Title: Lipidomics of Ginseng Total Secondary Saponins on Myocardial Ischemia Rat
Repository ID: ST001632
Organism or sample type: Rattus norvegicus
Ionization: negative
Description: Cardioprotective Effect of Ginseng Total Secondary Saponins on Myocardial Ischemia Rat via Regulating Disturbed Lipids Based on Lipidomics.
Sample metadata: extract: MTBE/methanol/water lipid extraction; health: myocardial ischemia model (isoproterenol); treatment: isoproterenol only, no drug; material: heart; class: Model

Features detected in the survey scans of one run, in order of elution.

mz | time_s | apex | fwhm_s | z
793.559 | 835 | 1.9e3 | 13 | -
836.564 | 835 | 1.5e3 | 19 | -
826.537 | 835 | 1.2e3 | 12 | -
835.531 | 836 | 4.1e3 | 16 | -
1077.737 | 836 | 3.0e3 | 8 | -
1166.772 | 836 | 2.2e3 | 7 | -
1192.787 | 836 | 2.1e3 | 13 | -
837.481 | 836 | 1.3e3 | 11 | -
805.409 | 837 | 4.1e3 | 11 | -
413.279 | 837 | 1.4e3 | 13 | -
748.569 | 837 | 1.2e3 | 13 | -
1035.765 | 838 | 9.9e3 | 7 | 1
682.635 | 838 | 7.2e3 | 5 | 1
817.651 | 838 | 4.4e3 | 4 | 1
736.480 | 838 | 2.8e3 | 15 | -
705.511 | 838 | 1.3e3 | 17 | -
924.511 | 838 | 1.0e3 | 14 | -
791.490 | 839 | 4.7e3 | 36 | -
1165.768 | 839 | 2.3e3 | 14 | -
834.527 | 841 | 6.9e3 | 41 | -
902.515 | 841 | 2.8e3 | 16 | -
966.568 | 841 | 2.0e3 | 13 | -
793.615 | 842 | 1.1e4 | 3 | 1
955.711 | 842 | 1.0e4 | 7 | 1
720.632 | 842 | 6.8e3 | 9 | 1
702.621 | 842 | 5.5e3 | 8 | 1
885.467 | 842 | 3.7e3 | 47 | -
858.526 | 842 | 3.5e3 | 28 | -
748.627 | 842 | 3.0e3 | 9 | -
678.640 | 842 | 2.8e3 | 7 | -
899.583 | 842 | 2.7e3 | 9 | 1
726.662 | 842 | 2.7e3 | 5 | -
710.622 | 842 | 2.5e3 | 7 | -
802.633 | 842 | 1.8e3 | 7 | -
953.455 | 842 | 1.7e3 | 12 | -
896.637 | 844 | 6.8e3 | 5 | 1
778.597 | 844 | 5.7e3 | 5 | 1
831.614 | 844 | 4.8e3 | 4 | -
964.625 | 844 | 3.7e3 | 4 | -
904.574 | 844 | 2.6e3 | 36 | -
854.665 | 844 | 2.3e3 | 7 | -
716.524 | 844 | 1.9e3 | 12 | -
894.548 | 845 | 3.0e3 | 16 | -
926.516 | 845 | 2.1e3 | 7 | -
763.514 | 846 | 1.7e3 | 23 | -
1004.771 | 847 | 2.2e3 | 10 | -
990.567 | 847 | 1.9e3 | 19 | -
830.564 | 848 | 1.9e3 | 51 | -
1099.275 | 849 | 8.0e3 | 5 | 1
923.584 | 849 | 2.6e3 | 58 | -
1066.785 | 849 | 1.6e3 | 5 | -
1165.772 | 849 | 1.6e3 | 5 | -
878.515 | 850 | 1.3e3 | 27 | -
836.532 | 850 | 1.1e3 | 10 | -
600.390 | 851 | 2.5e3 | 14 | -
788.523 | 851 | 1.1e3 | 12 | -
747.662 | 852 | 3.6e3 | 7 | -
870.549 | 852 | 3.3e3 | 31 | -
852.577 | 852 | 1.8e3 | 14 | -
662.646 | 853 | 3.0e3 | 8 | -
418.293 | 853 | 1.2e3 | 28 | -
725.642 | 854 | 6.7e3 | 8 | -
716.474 | 854 | 6.6e3 | 43 | -
698.623 | 854 | 5.8e3 | 7 | 1
776.638 | 854 | 5.3e3 | 5 | 1
838.594 | 854 | 3.7e3 | 56 | -
985.751 | 854 | 3.2e3 | 7 | -
736.480 | 854 | 2.6e3 | 17 | -
1011.766 | 856 | 1.0e4 | 9 | 1
726.645 | 856 | 5.2e3 | 7 | -
1037.782 | 857 | 7.6e3 | 7 | 1
918.719 | 857 | 3.4e3 | 4 | -
793.638 | 857 | 2.3e3 | 7 | -
872.565 | 857 | 2.3e3 | 13 | -
744.555 | 857 | 1.7e3 | 10 | -
627.410 | 857 | 1.3e3 | 12 | -
747.518 | 857 | 1.2e3 | 9 | -
790.582 | 858 | 1.4e3 | 10 | -
725.510 | 859 | 2.4e3 | 37 | -
941.637 | 859 | 1.8e3 | 10 | -
855.580 | 859 | 1.4e3 | 11 | -
739.512 | 861 | 1.7e3 | 9 | -
967.667 | 861 | 1.5e3 | 4 | -
714.509 | 862 | 1.9e3 | 23 | -
710.667 | 863 | 1.6e3 | 7 | -
886.470 | 864 | 2.0e3 | 31 | -
836.566 | 864 | 1.8e3 | 11 | -
896.565 | 864 | 1.7e3 | 35 | -
722.667 | 869 | 1.5e4 | 8 | 1
856.597 | 869 | 2.3e3 | 16 | -
861.549 | 869 | 1.8e3 | 27 | -
828.576 | 870 | 3.7e3 | 12 | -
677.497 | 870 | 2.3e3 | 14 | -
792.494 | 871 | 2.1e3 | 16 | -
837.480 | 871 | 1.2e3 | 7 | -
722.650 | 871 | 1.0e3 | 7 | -
778.561 | 873 | 3.2e3 | 12 | -
832.595 | 873 | 2.2e3 | 15 | -
905.577 | 873 | 1.6e3 | 7 | -
990.568 | 874 | 1.5e3 | 7 | -
